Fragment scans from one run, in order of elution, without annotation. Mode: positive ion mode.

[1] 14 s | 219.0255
84.076:41 90.972:33 102.046:48 112.007:35 122.011:43 129.001:50 130.052:53 130.077:43 140.036:43 140.123:40 146.031:38 148.059:56 149.030:53 155.026:98 167.991:46 177.006:43 177.088:46 182.031:55 186.027:46 187.977:36 190.105:46 191.035:99 195.054:43 195.105:51 200.045:177 201.076:45 201.124:43 202.009:41 208.041:35 209.043:86 210.105:53 211.118:33 219.027:999

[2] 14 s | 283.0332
84.077:78 99.116:55 139.031:55 145.045:55 156.042:55 162.042:94 173.032:54 173.145:46 174.045:48 183.049:392 184.056:126 185.035:80 189.004:52 191.106:67 192.053:999 192.087:46 193.055:150 194.042:46 200.045:176 201.051:80 203.037:128 204.041:57 209.043:54 214.049:52 217.049:67 220.035:52 222.997:55 228.101:80 233.097:50 235.107:55 236.116:50 240.998:52 248.079:48 259.024:126 263.067:67 265.125:68

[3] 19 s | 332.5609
97.027:69 123.052:453 136.059:549 147.111:64 149.057:999 150.058:101 165.085:61 184.056:69 185.043:66 192.998:69 197.073:52 199.109:72 199.902:92 231.078:46 232.075:72 233.059:78 242.962:49 244.084:49 257.096:55 260.980:81 266.064:52 298.115:58 299.128:58 302.076:84 318.304:64

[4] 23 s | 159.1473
86.052:20 86.094:116 101.022:19 106.006:51 112.006:35 117.930:18 125.001:43 128.981:28 133.002:28 134.985:19 138.005:160 138.971:24 140.070:23 142.120:211 143.920:17 144.128:28 146.910:17 146.955:24 147.011:511 150.821:23 156.017:380 156.977:49 159.146:999

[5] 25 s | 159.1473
86.056:73 86.091:210 90.947:100 102.023:73 103.121:82 106.988:131 116.971:61 125.000:49 138.010:85 139.001:85 142.123:434 143.125:76 145.000:103 145.136:52 147.010:538 156.017:301 159.145:999

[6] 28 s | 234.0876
107.046:207 140.038:459 162.055:402 189.068:402 207.055:333 217.060:666 217.123:195 228.939:276 234.086:999

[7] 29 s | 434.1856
79.045:77 163.075:70 169.098:110 177.053:66 216.081:38 229.104:52 231.061:52 232.018:75 233.981:68 246.116:82 275.160:45 292.138:42 301.986:52 309.022:59 323.150:77 324.065:45 324.162:52 331.224:38 336.892:61 347.157:68 351.189:47 369.027:47 384.992:73 392.172:49 393.936:47 397.101:59 403.852:45 416.166:61 417.084:56 418.194:38 430.886:61 434.189:999

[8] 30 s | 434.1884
149.056:21 169.092:36 183.128:21 184.059:27 196.100:20 196.904:21 225.000:25 233.118:18 261.038:18 267.183:15 270.993:19 274.130:21 278.101:31 289.165:29 301.170:19 303.320:26 318.085:16 319.398:15 323.154:18 339.022:23 346.986:21 361.100:25 363.119:20 372.223:22 372.718:24 374.919:24 376.152:20 377.888:28 392.177:16 392.209:25 394.959:22 416.174:21 418.171:21 419.173:20 423.844:24 434.189:999

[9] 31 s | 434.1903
131.002:14 161.115:18 168.070:19 169.087:34 170.098:18 186.942:21 201.066:42 205.037:13 233.078:42 240.167:15 246.980:19 257.189:24 258.197:15 266.110:17 275.066:16 306.111:31 309.052:16 321.144:15 323.167:20 325.023:15 327.057:13 335.004:14 347.148:20 351.183:19 363.118:18 368.243:23 392.123:18 396.171:30 400.017:15 409.093:16 417.140:15 417.191:15 418.181:15 422.051:15 432.111:16 434.189:999

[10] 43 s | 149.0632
105.029:999 120.976:225 128.016:157

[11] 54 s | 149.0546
105.029:320 120.993:79 126.039:104 131.971:55 133.974:76 136.020:94 139.031:97 149.058:999

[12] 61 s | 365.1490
95.050:780 181.008:905 205.085:593 223.060:531 232.858:531 236.022:780 237.876:999 243.199:531 243.744:624 251.104:812 261.054:531 282.943:624 283.072:531 304.117:500 346.103:624 358.922:624 360.875:593 363.136:843

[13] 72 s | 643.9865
115.950:622 288.024:471 337.105:377 400.967:566 412.794:622 454.969:358 456.003:471 457.163:415 485.391:339 492.885:528 503.720:679 508.706:377 550.850:396 568.927:302 574.869:396 582.014:377 602.023:754 608.320:547 609.292:358 631.504:434 641.005:999 641.498:490

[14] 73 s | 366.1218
183.080:999 251.887:657 268.179:447 274.941:605 288.918:500 320.090:552

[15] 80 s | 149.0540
88.949:133 105.031:117 149.057:999

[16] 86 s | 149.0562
105.027:106 113.966:43 122.029:73 131.995:126 149.058:999

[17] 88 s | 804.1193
181.081:27 183.026:36 183.098:999 184.102:168 371.969:35 415.977:32 452.050:61 458.870:42 460.947:36 466.991:36 488.902:26 521.942:35 542.881:45 546.887:33 566.882:27 569.455:38 614.994:30 639.667:35 644.017:124 645.033:24 651.141:38 689.021:30 753.938:27 782.845:26

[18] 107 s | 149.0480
105.030:999 141.085:216

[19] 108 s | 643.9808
127.999:428 149.055:297 240.992:202 316.134:238 337.099:202 351.900:274 376.973:190 477.170:190 478.885:214 490.954:262 502.793:476 512.791:309 514.819:345 524.292:297 526.859:214 576.232:297 577.855:214 582.002:226 602.024:999 641.004:571 642.395:190

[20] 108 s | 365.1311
80.944:21 87.040:25 281.149:36 299.931:34 300.982:51 323.073:23 365.136:999

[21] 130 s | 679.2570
257.070:75 296.020:101 304.032:63 337.103:370 338.109:51 340.109:63 340.848:60 355.737:54 362.129:48 365.138:999 366.144:248 384.862:48 416.067:72 455.239:54 461.020:69 463.510:48 469.104:48 505.174:63 511.042:57 511.189:54 530.152:69 531.936:54 533.928:60 546.358:60 553.490:57 589.635:116

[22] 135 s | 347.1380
105.026:91 116.068:82 136.007:67 137.062:79 144.977:79 145.058:79 153.055:61 154.060:52 160.981:73 164.081:67 184.093:113 185.080:999 186.086:82 187.085:131 199.163:113 213.059:67 215.024:79 231.043:79 249.961:70 254.934:73 263.094:52 295.106:70 300.883:70 301.121:67 302.007:67 306.067:79 309.054:76 309.975:79 317.090:85 319.142:52 319.828:61 329.209:79 332.115:119 332.192:79 336.073:70

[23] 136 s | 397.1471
91.034:59 105.033:86 115.952:47 125.025:71 175.070:69 178.975:59 179.986:47 186.085:49 187.035:81 197.006:49 231.053:42 234.090:89 235.091:106 239.062:44 247.105:74 267.051:54 273.258:52 288.196:66 293.015:52 307.151:49 316.907:39 316.983:54 337.108:423 338.086:47 338.118:42 345.237:57 355.225:49 362.016:49 371.013:57 395.046:47 397.148:999

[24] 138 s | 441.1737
84.076:92 155.065:82 163.072:82 184.046:98 241.090:79 242.086:67 249.041:70 252.044:82 294.145:73 295.081:49 301.188:76 311.083:70 319.086:107 335.255:67 362.117:82 375.169:92 387.070:67 393.179:52 403.113:86 409.136:55 412.950:119 422.130:64 439.292:89 441.171:999

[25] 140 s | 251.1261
207.001:101 207.137:75 231.073:130 240.911:62 251.125:999

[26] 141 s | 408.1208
140.067:53 159.980:68 161.069:53 164.070:53 180.075:57 184.044:106 197.008:53 207.071:89 213.067:188 218.045:85 223.099:70 234.019:61 252.034:57 253.065:188 267.046:55 279.015:63 279.046:256 297.052:999 297.101:57 318.099:59 327.176:72 327.290:55 334.164:59 338.925:59 339.218:80 341.079:76 342.001:76 347.105:95 368.140:85 371.028:68 373.076:163 385.674:55 391.095:320 391.164:78 401.701:59 405.071:59

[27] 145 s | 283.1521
92.051:73 99.040:53 139.072:56 168.145:76 170.973:56 189.113:85 218.196:106 221.090:97 236.025:73 238.996:53 239.062:103 239.869:56 243.052:50 249.148:88 259.060:73 265.139:106 281.030:53 283.149:999

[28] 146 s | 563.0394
130.064:75 149.047:54 262.082:51 263.028:51 271.030:171 278.100:46 291.110:131 293.015:999 293.992:62 294.020:131 295.034:67 295.117:62 295.175:83 303.040:62 326.988:62 333.098:59 337.100:51 338.104:96 344.999:59 357.113:80 373.974:56 374.163:56 396.992:48 402.027:56 410.950:70 443.095:80 451.048:80 451.198:78 454.075:54 463.227:62 475.019:72 476.469:78 485.030:59 517.954:54 519.434:94 528.653:67

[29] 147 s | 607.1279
122.038:65 149.055:80 152.062:56 206.967:89 226.080:59 291.124:68 302.149:53 303.030:56 314.199:47 315.093:101 337.105:999 338.106:130 339.112:71 341.163:62 344.996:71 349.151:47 365.136:92 377.007:71 397.143:80 413.048:56 440.050:59 468.933:47 493.990:74 496.961:50 498.084:74 502.935:71 506.192:47 520.951:83 524.185:74 545.115:50 567.058:92 569.184:77 605.093:101 605.524:107

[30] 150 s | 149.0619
105.030:999 118.008:467

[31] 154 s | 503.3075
85.064:112 89.055:626 90.057:88 95.045:85 103.036:75 130.090:78 131.068:129 133.084:999 155.117:88 173.124:88 175.094:156 177.112:450 221.137:372 229.013:108 231.106:78 271.110:95 281.110:85 290.199:88 299.047:102 309.186:98 335.059:91 335.978:78 337.106:108 348.126:95 352.092:91 371.172:78 389.276:98 399.022:132 405.020:91 433.017:85 458.444:122 483.046:78 493.061:95 497.191:85 501.253:186 503.310:880

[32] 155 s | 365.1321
105.029:36 128.073:43 145.049:26 149.013:28 151.035:26 163.076:36 189.008:32 200.115:36 203.058:29 223.170:28 236.950:32 261.087:26 271.078:38 273.086:35 280.027:25 285.167:32 295.961:26 310.133:32 320.180:40 321.218:22 331.025:33 339.811:22 343.985:46 348.181:42 363.179:63 365.135:999

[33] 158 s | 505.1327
136.988:85 173.077:85 179.000:59 195.059:62 213.049:91 233.054:88 245.033:111 268.145:72 269.165:98 281.141:114 282.962:52 285.022:81 297.063:68 306.382:111 309.176:65 329.087:75 337.101:62 342.975:101 343.107:104 382.066:68 397.710:85 420.099:91 423.124:52 437.146:72 447.148:59 448.933:85 450.206:62 459.467:94 465.079:75 465.989:55 471.108:68 505.133:999

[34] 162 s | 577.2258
149.011:27 180.103:23 190.998:29 229.160:22 234.075:23 250.112:39 262.149:24 267.153:131 268.121:37 292.932:38 293.170:32 304.783:28 336.131:29 337.054:26 337.100:205 338.101:32 361.090:26 365.134:55 379.041:22 411.070:34 423.955:24 430.204:31 446.186:24 451.714:32 479.152:22 492.088:24 507.283:28 520.089:29 527.271:24 538.297:22 559.283:27 561.112:26 574.274:23 575.110:28 575.212:45 577.229:999

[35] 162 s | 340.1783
86.094:46 155.097:41 163.034:32 163.072:229 164.076:41 167.078:36 168.063:30 171.126:39 177.985:46 181.043:57 190.002:32 216.025:39 217.064:43 226.976:32 231.013:38 275.109:50 275.992:45 276.974:45 280.060:45 280.993:45 287.175:45 300.952:30 303.045:52 305.056:50 306.668:50 318.068:45 320.207:32 322.084:38 330.078:45 336.024:39 337.103:38 338.065:61 338.109:999 338.184:86 338.231:86 340.181:363

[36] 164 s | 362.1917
107.057:52 117.066:57 117.083:62 141.154:98 163.074:44 167.069:57 173.128:88 177.112:95 179.969:90 182.036:72 186.114:41 242.062:67 245.080:77 246.920:62 249.185:46 252.895:85 260.931:59 264.113:54 265.104:46 267.052:62 270.157:44 270.945:41 274.037:46 289.032:65 300.105:90 307.115:46 314.190:44 316.179:62 320.979:54 327.101:52 346.131:41 353.954:54 360.188:65 360.259:54 362.190:999

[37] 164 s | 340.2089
89.057:153 105.031:53 123.053:69 124.077:86 155.096:55 163.057:76 163.077:143 165.065:46 181.042:111 195.065:69 203.148:42 204.054:81 209.157:55 211.049:55 212.070:44 228.072:109 236.053:65 239.002:60 239.045:65 240.121:53 256.072:49 256.895:46 265.099:44 265.126:113 267.161:46 276.953:53 278.139:42 283.023:49 286.026:44 295.109:53 312.080:86 316.066:55 337.109:42 338.053:53 338.108:999 338.170:83

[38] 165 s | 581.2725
129.101:26 136.066:34 145.131:21 172.064:24 179.032:26 205.063:26 217.060:23 227.116:21 267.157:999 268.158:171 279.059:28 283.082:20 319.116:31 335.127:22 337.100:107 338.099:38 350.029:20 395.032:28 417.143:22 423.107:21 431.030:27 444.103:27 451.211:36 457.037:23 474.972:20 501.378:34 508.999:22 521.224:21 522.079:30 556.963:26 557.212:21 563.268:27 575.402:31 578.235:22 579.145:29

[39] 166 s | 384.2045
86.091:48 202.127:46 210.127:30 261.030:32 289.142:32 293.169:41 294.149:30 309.009:46 321.142:30 329.198:84 331.899:48 334.184:39 345.969:30 361.435:34 365.211:29 381.695:30 382.216:45 384.202:999

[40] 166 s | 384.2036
97.098:43 130.088:39 151.108:69 179.948:53 206.069:49 219.111:55 221.040:61 224.017:47 226.004:47 239.044:47 253.105:41 257.090:37 265.074:65 271.081:51 290.226:53 294.066:47 305.053:55 326.152:69 329.082:61 330.017:75 331.224:55 340.115:55 345.980:61 346.134:51 349.124:39 355.981:39 357.824:57 365.005:45 375.903:67 376.157:47 381.006:45 381.195:53 381.698:130 382.202:93 384.205:999

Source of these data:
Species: Homo sapiens
Acquired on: maXis
Clinical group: healthy
Material: feces
Study: DrugMetabolism
Tags: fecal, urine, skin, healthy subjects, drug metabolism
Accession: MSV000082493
